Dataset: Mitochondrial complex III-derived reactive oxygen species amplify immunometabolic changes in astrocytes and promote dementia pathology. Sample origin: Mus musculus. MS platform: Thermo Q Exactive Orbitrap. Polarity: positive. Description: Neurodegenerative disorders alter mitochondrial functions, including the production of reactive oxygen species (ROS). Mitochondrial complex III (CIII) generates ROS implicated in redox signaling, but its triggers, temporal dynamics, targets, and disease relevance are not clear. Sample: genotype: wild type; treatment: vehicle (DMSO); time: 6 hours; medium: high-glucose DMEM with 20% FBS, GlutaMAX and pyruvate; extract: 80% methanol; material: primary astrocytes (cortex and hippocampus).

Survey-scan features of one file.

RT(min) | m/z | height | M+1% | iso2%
10.33 | 152.031 | 1.8e5 | - | -
10.33 | 328.054 | 1.6e5 | - | -
10.33 | 144.077 | 1.3e5 | - | -
10.33 | 166.097 | 1.1e5 | - | -
10.33 | 184.180 | 1.0e5 | - | -
10.33 | 188.004 | 9.3e4 | - | -
10.33 | 159.157 | 8.9e4 | - | -
10.33 | 88.076 | 8.7e4 | - | -
10.33 | 308.217 | 8.2e4 | - | -
10.33 | 300.047 | 8.0e4 | - | -
10.33 | 122.071 | 7.8e4 | - | -
10.33 | 469.076 | 7.1e4 | - | -
10.33 | 151.096 | 6.7e4 | - | -
10.33 | 111.044 | 6.0e4 | - | -
10.35 | 349.117 | 5.2e5 | 15 | -
10.35 | 151.047 | 3.3e5 | - | -
10.35 | 190.107 | 2.4e5 | - | -
10.35 | 294.060 | 2.2e5 | - | -
10.35 | 312.116 | 1.9e5 | - | -
10.35 | 336.087 | 1.5e5 | - | -
10.35 | 102.091 | 6.9e4 | - | -
10.35 | 204.086 | 6.6e4 | - | -
10.35 | 230.139 | 5.8e4 | - | -
10.35 | 112.075 | 5.6e4 | - | -
10.35 | 105.074 | 5.4e4 | - | -
10.35 | 149.071 | 5.4e4 | - | -
10.37 | 382.025 | 3.6e5 | - | -
10.37 | 215.069 | 3.1e5 | - | -
10.37 | 251.123 | 3.1e5 | - | -
10.37 | 380.111 | 3.0e5 | - | -
10.37 | 367.149 | 2.9e5 | - | -
10.37 | 485.071 | 2.4e5 | - | -
10.37 | 111.026 | 2.3e5 | - | -
10.37 | 154.044 | 2.3e5 | - | -
10.37 | 96.044 | 2.0e5 | - | -
10.37 | 273.018 | 1.9e5 | - | -
10.37 | 507.039 | 1.9e5 | - | -
10.37 | 214.090 | 1.6e5 | - | -
10.37 | 105.110 | 1.4e5 | - | -
10.37 | 278.992 | 1.3e5 | - | -
10.37 | 145.049 | 1.3e5 | - | -
10.37 | 219.097 | 1.3e5 | - | -
10.37 | 265.084 | 1.3e5 | - | -
10.37 | 106.086 | 1.1e5 | - | -
10.37 | 308.090 | 5.0e4 | - | -
10.39 | 302.070 | 5.5e5 | - | -
10.39 | 74.096 | 3.1e5 | - | -
10.39 | 234.097 | 2.5e5 | - | -
10.39 | 366.132 | 2.4e5 | - | -
10.39 | 264.107 | 2.4e5 | - | -
10.39 | 102.128 | 2.4e5 | - | -
10.39 | 330.139 | 1.9e5 | - | -
10.39 | 189.017 | 1.7e5 | - | -
10.41 | 126.016 | 2.3e5 | - | -
10.41 | 874.072 | 2.0e5 | - | -
10.41 | 224.994 | 2.0e5 | - | -
10.41 | 876.068 | 1.9e5 | - | -
10.41 | 723.050 | 1.8e5 | - | -
10.41 | 670.030 | 1.4e5 | - | -
10.41 | 268.017 | 1.2e5 | - | -
10.43 | 389.056 | 4.9e5 | - | -
10.43 | 503.050 | 4.5e5 | - | -
10.43 | 79.228 | 3.7e5 | - | -
10.43 | 181.037 | 3.5e5 | - | -
10.43 | 787.074 | 3.1e5 | - | -
10.43 | 79.450 | 2.6e5 | - | -
10.43 | 452.044 | 1.8e5 | - | -
10.43 | 85.028 | 1.7e5 | - | -
10.43 | 720.055 | 1.7e5 | - | -
10.43 | 79.672 | 1.7e5 | - | -
10.43 | 78.784 | 1.6e5 | - | -
10.43 | 85.052 | 1.6e5 | - | -
10.43 | 79.227 | 1.5e5 | - | -
10.43 | 189.030 | 1.5e5 | - | -
10.43 | 420.001 | 1.5e5 | - | -
10.45 | 605.060 | 4.8e5 | - | -
10.45 | 198.004 | 4.4e5 | - | -
10.45 | 117.066 | 4.4e5 | - | -
10.45 | 656.068 | 2.7e5 | - | -
10.45 | 289.040 | 2.6e5 | - | -
10.45 | 253.032 | 2.3e5 | - | -
10.45 | 447.050 | 2.0e5 | - | -
10.45 | 574.556 | 1.9e5 | - | -
10.45 | 195.010 | 1.6e5 | - | -
10.47 | 551.061 | 5.1e5 | - | -
10.47 | 127.021 | 4.4e5 | - | -
10.47 | 783.080 | 3.9e5 | - | -
10.47 | 94.045 | 3.8e5 | - | -
10.47 | 773.075 | 3.6e5 | - | -
10.47 | 324.528 | 3.5e5 | - | -
10.47 | 376.050 | 2.8e5 | - | -
10.47 | 523.033 | 2.5e5 | - | -
10.47 | 505.047 | 2.5e5 | - | -
10.47 | 789.071 | 2.1e5 | - | -
10.47 | 127.019 | 2.0e5 | - | -
10.47 | 460.527 | 8.5e4 | - | -
10.49 | 344.041 | 3.8e5 | - | -
10.49 | 523.048 | 3.7e5 | - | -
10.49 | 607.057 | 3.6e5 | - | -
10.49 | 79.006 | 2.9e5 | - | -
